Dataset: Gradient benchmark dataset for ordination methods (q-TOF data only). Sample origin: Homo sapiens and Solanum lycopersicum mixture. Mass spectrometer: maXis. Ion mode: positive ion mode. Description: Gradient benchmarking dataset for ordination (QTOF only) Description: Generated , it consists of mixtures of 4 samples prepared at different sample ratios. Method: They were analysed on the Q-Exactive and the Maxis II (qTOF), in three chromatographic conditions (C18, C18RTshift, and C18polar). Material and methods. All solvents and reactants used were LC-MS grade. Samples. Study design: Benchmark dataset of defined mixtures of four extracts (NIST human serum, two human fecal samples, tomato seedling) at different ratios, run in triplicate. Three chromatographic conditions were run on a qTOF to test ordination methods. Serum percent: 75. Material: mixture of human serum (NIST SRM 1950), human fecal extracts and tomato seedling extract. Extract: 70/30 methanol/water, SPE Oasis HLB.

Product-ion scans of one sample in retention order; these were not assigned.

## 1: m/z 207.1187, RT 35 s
strong (>30%): 118.0658 143.0730 144.0801 146.0618
medium (5-30%): 91.0550 115.0553 117.0598 119.0715 130.0665 131.0714 132.0806 133.0874 142.0648 147.0646 159.0929 170.0611 188.0706
weak (<5%): 116.0584 145.0810 160.0951 171.0631

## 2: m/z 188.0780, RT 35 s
strong (>30%): 115.0559 118.0659 143.0728
medium (5-30%): 91.0558 116.0596 117.0574 118.0403 118.9380 119.0685 128.0482 136.9550 142.0661 144.0810 146.0611 150.9550 155.0628
weak (<5%): 89.0437 170.0591

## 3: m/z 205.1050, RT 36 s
strong (>30%): 118.0657 132.0820 143.0739 144.0811 146.0612
medium (5-30%): 91.0507 103.0561 115.0560 116.0628 117.0582 119.0687 130.0667 142.0661 159.0933 170.0619 188.0690 189.0751
weak (<5%): 131.0746 144.0422 147.0642 160.0773 171.0646

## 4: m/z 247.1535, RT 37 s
strong (>30%): 118.0658 144.0818 146.0618 188.0710
medium (5-30%): 115.0540 142.0672 143.0732 145.0841 147.0628 170.0627 189.0739
weak (<5%): 91.0524 117.0706 144.0459

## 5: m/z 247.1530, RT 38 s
strong (>30%): 118.0651 144.0802 146.0607
medium (5-30%): 115.0556 119.0712 142.0660 143.0726 147.0635 170.0610 188.0730 189.0751
weak (<5%): 117.0688 145.0857 171.0638

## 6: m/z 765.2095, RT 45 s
strong (>30%): 463.1468
medium (5-30%): 324.0312 331.0944 464.1432 602.0161 622.0213 677.9579 695.9891 721.9746 739.9572
weak (<5%): 325.0411 463.9778 465.1609 545.9316 619.1221 678.9637 705.9781

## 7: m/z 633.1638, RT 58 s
strong (>30%): 303.0482 331.0999 622.0291
medium (5-30%): 129.0587 185.0455 219.0211 221.0354 237.0326 243.0861 304.0494 324.0245 325.0340 326.0348 332.1007 377.0228 395.0359 419.0292 487.0761 503.0508 621.9645 623.0161 631.0949
weak (<5%): 116.9846 167.0087 185.0149 273.0294 340.9976 396.0336

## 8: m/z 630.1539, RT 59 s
strong (>30%): 303.0531 331.1018
medium (5-30%): 185.0170 185.0444 203.0236 219.0195 237.0273 304.0493 324.0233 325.0329 377.0196 395.0311 396.0293 419.0335 485.0336 487.0285 487.0808 503.0525 622.0168
weak (<5%): 85.0321 182.0835 220.0111 271.0549 289.0666 332.1100 333.0615 401.0211 486.0480

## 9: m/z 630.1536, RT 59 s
strong (>30%): 303.0494 331.1000
medium (5-30%): 177.0085 201.0072 219.0197 237.0291 304.0576 324.0264 325.0298 332.1030 340.9970 347.0764 377.0197 395.0271 396.0424 419.0272 485.0373 487.0826 503.0514
weak (<5%): 85.0296 159.0017 185.0453 202.0079 221.0358 239.0226 243.0812 245.0398 305.0572

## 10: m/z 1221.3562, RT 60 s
strong (>30%): 303.0505
medium (5-30%): 304.0562 465.1047
weak (<5%): 305.0569 466.1164

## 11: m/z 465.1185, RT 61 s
strong (>30%): 303.0497
medium (5-30%): 112.9828 143.0074 303.0061 304.0522 359.2268 376.9837 377.0309 395.0272

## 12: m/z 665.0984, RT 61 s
strong (>30%): 622.0282
medium (5-30%): 388.9576 392.9952 393.9993 415.9774 416.9891 417.9949 440.9934 452.9957 519.0236 558.0225 602.0213 623.0372

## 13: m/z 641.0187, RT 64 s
strong (>30%): 602.0183
medium (5-30%): 228.9731 303.0461 456.0069 518.0225 538.0165 562.0046 582.0157 603.0255 617.9875 635.9791
weak (<5%): 184.9608 393.9781 455.9757 475.9963 517.9976 541.9360 601.9062 617.9569 622.0220 637.9816

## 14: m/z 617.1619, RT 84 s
strong (>30%): 331.0993 393.9721 477.9927 540.0030 558.0214 617.1547
medium (5-30%): 125.9944 184.9690 269.9431 271.9351 274.9292 289.9507 291.9419 308.0352 309.0458 331.9542 332.1054 339.2211 349.9727 351.9578 373.9677 413.9749 415.9680 455.9886 457.9822 475.9909

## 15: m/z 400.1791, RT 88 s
strong (>30%): 115.9619 221.1077
medium (5-30%): 131.9745 133.9703 151.9823 158.1185 222.1131 245.9334 247.1248 247.9320 290.9343 311.9438 331.9505 352.2059 373.9701 375.9633 393.9683
weak (<5%): 74.9302 212.9168 243.9462 246.9239 248.1324 254.9252 269.9415 271.9371 309.9530 339.2290 351.9560

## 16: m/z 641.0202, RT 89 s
strong (>30%): 602.0212
medium (5-30%): 337.2092 393.9806 542.0114 562.0074 582.0044 603.0339 622.0292 637.9706
weak (<5%): 289.9483 331.9490 352.9554 358.1367 383.3225 455.9780 456.9805 496.9859 517.9982 601.9501 602.9961

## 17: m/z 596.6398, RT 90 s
strong (>30%): 287.0565
medium (5-30%): 110.0702 143.1151 155.0813 263.1411 288.0617 576.4000 577.3983
weak (<5%): 213.0875 285.0058 289.0459 558.0228

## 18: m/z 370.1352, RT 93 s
strong (>30%): 221.1084
medium (5-30%): 195.0235 195.0927 204.9744 227.0624 228.0464 229.9208 243.9331 245.9429 247.1243 247.9310 254.9252 269.9325 271.9283 274.9324 307.9603 313.9457 322.1506 331.9536 332.9418 355.9539
weak (<5%): 158.0012 167.9973 169.0356 197.0794 243.8540 310.9000

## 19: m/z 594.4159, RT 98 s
strong (>30%): 574.3765 576.3885 577.3945
medium (5-30%): 112.0770 124.1175 131.0790 157.0998 253.1935 254.1934 255.2196 575.3812 578.3979
weak (<5%): 146.0210 271.2244 435.2684 575.3348 579.3967

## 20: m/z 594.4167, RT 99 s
strong (>30%): 576.3898 577.3937
medium (5-30%): 112.0765 574.3692 578.3925
weak (<5%): 253.1953 255.2110 575.3741

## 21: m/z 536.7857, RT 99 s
strong (>30%): 112.0770 414.3322 527.7639 528.2658
medium (5-30%): 113.0842 121.1048 124.1129 131.0856 145.0488 147.1140 157.1034 161.1329 163.1104 415.3452 479.1391 527.2572 528.2183 528.7635
weak (<5%): 81.0685 84.0843 156.1333 253.0577 253.1909 271.2027 462.7307

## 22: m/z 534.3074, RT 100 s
strong (>30%): 112.0763 414.3362 527.7614 528.2628
medium (5-30%): 97.0276 112.0572 113.0678 115.0391 124.1058 127.0378 145.0500 147.1121 157.1006 159.1196 161.1320 163.0604 253.1911 255.2128 271.2036 412.3114 415.3425 479.1363 526.7531 528.7615
weak (<5%): 457.2119

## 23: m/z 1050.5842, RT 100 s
strong (>30%): 1032.5441 1033.5474
medium (5-30%): 253.1936 1030.5267 1034.5461
weak (<5%): 163.0589 273.1223 430.3233 576.3781 592.3866 622.0430 1032.3989 1035.5702 1048.5459

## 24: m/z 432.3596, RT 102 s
strong (>30%): 112.0753 414.3381 415.3400
medium (5-30%): 147.1181 159.1202 161.1360 162.1400 204.9486 219.1802 255.2149 271.2092 273.2239 281.1068 339.2255 412.3166 413.3280 414.2167
weak (<5%): 113.0800 357.2242

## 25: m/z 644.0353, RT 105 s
strong (>30%): 602.0257
medium (5-30%): 102.0587 235.1507 337.2158 371.9563 394.9741 455.9926 538.0089 562.0074 563.0145 582.0068 601.9448 603.0321 617.9621 619.9876 622.0571 637.9880 639.9677

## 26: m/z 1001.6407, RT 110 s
strong (>30%): 136.0769
medium (5-30%): 101.0740 120.0684 133.0592 137.0803 195.1147 216.0776 223.1079 226.0782 226.1240 244.0930 299.1396 325.1871 998.4656
weak (<5%): 102.0517 130.0502 136.0429 193.1603 224.1091 233.0939 373.1414 644.0027 928.9500 979.8192 991.6725 992.8260 993.2215 994.7990

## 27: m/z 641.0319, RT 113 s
strong (>30%): 582.0143 602.0222
medium (5-30%): 274.9352 331.9452 339.2250 393.9713 455.9841 501.9939 518.0037 538.0165 540.0023 541.9932 562.0021 583.0221 603.0282 619.9555 637.9675
weak (<5%): 178.0576 299.0926 336.1744 352.0260 358.9384 563.0063

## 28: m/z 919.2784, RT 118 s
strong (>30%): 177.0560 303.0499
medium (5-30%): 132.0837 145.0248 167.0341 217.0838 291.0838 303.0001 304.0572
weak (<5%): 97.0310 145.0537 147.0422 148.0301 186.1128 189.0571 189.0930 245.0787 291.0142 292.0828 301.1405 465.1039

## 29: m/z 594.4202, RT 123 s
strong (>30%): 255.2125 435.2745 576.3887 577.3962
medium (5-30%): 161.1327 162.1301 173.1362 256.2153 257.1901 273.2224 576.3196 592.3931
weak (<5%): 95.0426 135.0862 143.0863 166.1201 436.2830 558.3800 561.3885 578.3958

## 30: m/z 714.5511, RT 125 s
strong (>30%): 110.0713 263.1406 310.1416
medium (5-30%): 166.0611 169.1018 186.1252 197.1065 209.1069 213.0913 214.1205 225.1032 235.1223 260.1154 264.1411 273.1316 301.1369 316.1409 333.1675 334.1530 350.1462 353.1460 364.1804 415.2140 443.2037 464.2250 492.2329 622.0329 627.2872
